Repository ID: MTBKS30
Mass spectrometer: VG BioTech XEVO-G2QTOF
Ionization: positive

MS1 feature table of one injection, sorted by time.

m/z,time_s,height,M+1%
739.360,286,5.6e2,-
439.202,286,8.8e2,-
644.177,286,7.3e2,-
1006.403,286,5.3e2,133
625.151,286,5.0e2,-
634.241,286,1.2e3,-
678.235,286,6.1e2,-
593.164,286,4.5e2,-
604.259,286,1.0e3,-
588.259,286,5.5e2,25
661.259,286,4.6e2,-
622.252,286,4.4e2,-
1341.530,286,6.6e2,79
1007.155,286,4.7e2,-
565.210,286,1.0e3,-
738.343,286,7.0e2,-
570.253,286,4.3e2,-
158.961,286,9.9e2,-
738.357,286,6.3e2,-
604.248,286,7.2e2,-
621.243,286,4.7e2,-
1104.374,286,4.4e2,-
1006.635,287,5.1e2,-
1104.412,287,1.3e3,58
818.283,287,6.5e2,42
606.275,287,6.8e2,-
1150.474,287,4.6e2,-
509.175,287,1.2e3,-
1341.839,287,6.4e2,26
633.225,287,1.3e3,-
606.266,287,7.1e2,-
1342.867,287,4.4e2,-
433.112,287,5.3e2,-
588.259,287,4.1e2,-
1293.893,287,7.3e2,46
1294.375,288,4.2e2,80
1292.889,288,5.0e2,161
1293.914,288,5.5e2,-
1341.864,288,5.4e2,-
749.298,288,4.2e2,-
